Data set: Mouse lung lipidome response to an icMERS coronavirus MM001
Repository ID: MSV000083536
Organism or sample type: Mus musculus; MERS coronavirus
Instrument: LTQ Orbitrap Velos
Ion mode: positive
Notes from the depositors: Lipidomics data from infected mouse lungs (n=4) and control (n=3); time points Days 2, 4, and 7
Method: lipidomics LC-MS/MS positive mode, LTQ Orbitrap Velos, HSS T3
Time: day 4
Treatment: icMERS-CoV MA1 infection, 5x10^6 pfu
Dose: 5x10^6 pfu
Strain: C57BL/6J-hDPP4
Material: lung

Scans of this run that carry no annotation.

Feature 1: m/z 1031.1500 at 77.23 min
**>60%** 1013.2299; 1014.1410
**5-25%** 638.4436; 683.7620; 774.5557; 911.8463; 968.9301; 971.0376; 972.0066; 995.3462

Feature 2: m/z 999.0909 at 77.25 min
**>60%** 981.0973; 982.0704
**25-60%** 653.5800
**5-25%** 606.0612; 649.6643; 651.6290; 901.0691; 939.2185; 963.2675; 964.3993

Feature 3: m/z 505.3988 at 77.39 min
**>60%** 487.5960
**25-60%** 447.3533; 488.4809; 497.1971
**5-25%** 417.3321; 429.3899; 444.5440; 445.5219; 459.5462; 496.3804

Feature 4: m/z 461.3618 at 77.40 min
**>60%** 141.1313; 289.2325; 303.1945
**25-60%** 85.0876; 99.1245; 155.1154; 307.2725; 321.2791; 443.4991
**5-25%** 401.3226

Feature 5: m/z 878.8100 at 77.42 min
**>60%** 577.6807; 579.6741; 605.7202
**25-60%** 578.6836
**5-25%** 576.7503; 581.7183; 597.6592; 604.7404; 861.9569
**<5%** 603.7825

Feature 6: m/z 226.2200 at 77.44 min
**>60%** 166.1493; 208.1790
**5-25%** 100.1074; 138.1354; 155.1752; 167.0723; 168.1529; 180.0942; 181.0721; 209.1235

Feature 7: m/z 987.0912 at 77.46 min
**>60%** 970.2208
**25-60%** 969.2708
**5-25%** 687.9152
**<5%** 603.6581; 689.8551; 926.7834; 927.9653; 929.0094; 951.1488; 970.8654

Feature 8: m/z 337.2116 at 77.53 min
**>60%** 319.2493
**25-60%** 277.2103; 320.3269
**5-25%** 109.1442; 238.2969; 278.3014; 279.2238; 291.2887; 295.2278; 301.2178

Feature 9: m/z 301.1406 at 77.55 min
**>60%** 301.1409
**5-25%** 240.2322
**<5%** 95.0864; 103.0085; 107.8453; 166.7988; 236.9630; 276.7646

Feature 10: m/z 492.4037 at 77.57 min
**>60%** 447.4366; 474.5152; 475.4435
**25-60%** 432.2192
**5-25%** 405.4532; 433.4451; 434.3287; 435.3878; 457.4650; 484.1028

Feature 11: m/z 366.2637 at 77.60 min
**>60%** 348.2313; 349.3604
**25-60%** 309.1101
**5-25%** 106.1464; 163.1600; 212.2463; 306.2352; 320.2863; 324.3918; 340.1556

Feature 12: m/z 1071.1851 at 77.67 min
**>60%** 1054.2495; 1071.1863
**25-60%** 1053.1918
**5-25%** 1012.9022; 1052.5319
**<5%** 267.2720; 593.6705; 1009.4232; 1011.1246; 1036.1427

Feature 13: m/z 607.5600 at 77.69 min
**>60%** 590.8243
**25-60%** 551.4531
**5-25%** 267.2914; 495.3216; 589.6985
**<5%** 547.5453; 588.9307; 591.5298

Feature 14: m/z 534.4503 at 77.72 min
**>60%** 216.1260; 255.8471; 354.0554; 357.3438; 416.4120; 425.7182

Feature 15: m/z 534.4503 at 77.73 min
**>60%** 516.5284; 517.5265
**25-60%** 476.3355
**5-25%** 447.5051; 458.3712; 461.4282; 474.2830; 490.4060; 498.7761; 526.0345

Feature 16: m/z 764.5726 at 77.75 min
**>60%** 623.5994; 746.6411
**25-60%** 747.7892
**5-25%** 184.1082; 491.5654; 493.5857; 519.4961; 704.5809; 705.6307; 706.5677

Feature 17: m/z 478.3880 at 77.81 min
**>60%** 460.4765; 461.3371
**5-25%** 337.4004; 391.4310; 418.3664; 419.4010; 420.4171; 442.5095; 443.3799; 459.6797

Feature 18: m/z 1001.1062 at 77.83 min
**>60%** 984.1824
**25-60%** 983.0999
**5-25%** 650.8158; 651.6544; 655.7743; 677.7163; 679.7290; 727.9541; 940.9039; 966.0034

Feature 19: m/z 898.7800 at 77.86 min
**>60%** 881.8748
**25-60%** 599.6146; 601.5953
**5-25%** 577.6265; 603.5887; 625.6254; 863.9783
**<5%** 551.6285; 600.6205; 882.8800

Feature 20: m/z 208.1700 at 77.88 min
**>60%** 208.1693
**<5%** 148.1121; 166.0865; 166.1228; 166.1587; 190.1592

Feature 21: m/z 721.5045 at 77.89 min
**>60%** 184.0730; 338.3778
**25-60%** 566.6219; 567.6245; 632.7056
**5-25%** 185.0763; 339.3803; 576.6412; 577.6451; 633.7082

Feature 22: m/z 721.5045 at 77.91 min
**>60%** 566.7323; 567.7845
**25-60%** 338.3867; 703.6943
**5-25%** 576.8333; 632.7991; 633.8135; 661.5363; 702.8705; 704.7750

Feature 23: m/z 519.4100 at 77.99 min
**>60%** 109.1014; 123.1171; 263.0171; 327.1772
**25-60%** 111.1164; 123.0806; 137.1323; 151.1474; 181.0837; 255.1198

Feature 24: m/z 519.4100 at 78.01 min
**>60%** 501.4688
**25-60%** 461.3584
**5-25%** 313.1988; 371.2688; 445.3886; 459.3639; 462.1309; 475.1377; 483.5293; 502.4478

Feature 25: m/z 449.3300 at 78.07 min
**>60%** 290.2309; 291.2663; 431.5066
**25-60%** 289.1532; 309.3628; 432.4379
**5-25%** 308.1619; 319.0556; 389.3999; 390.2394

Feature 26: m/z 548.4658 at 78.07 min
**>60%** 264.2673; 530.5349
**25-60%** 97.1004; 102.1275; 103.0589; 210.7724; 231.9116; 269.1631; 365.1669; 493.0437

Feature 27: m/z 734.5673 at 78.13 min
**>60%** 184.0261
**5-25%** 576.8137; 646.7903; 716.0870; 716.7528; 717.6812
**<5%** 478.5030; 675.5431; 676.6351; 699.6232

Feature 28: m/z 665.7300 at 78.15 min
**>60%** 609.5642
**25-60%** 646.9953; 647.9163; 648.9644
**5-25%** 552.5582; 553.4969; 608.6012; 630.7753

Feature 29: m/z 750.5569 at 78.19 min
**>60%** 364.3254; 390.3661; 732.5792
**25-60%** 387.3221; 733.7937
**5-25%** 361.3979; 609.6562; 626.7441; 663.6429; 690.5059

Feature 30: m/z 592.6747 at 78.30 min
**>60%** 574.7046; 575.5949
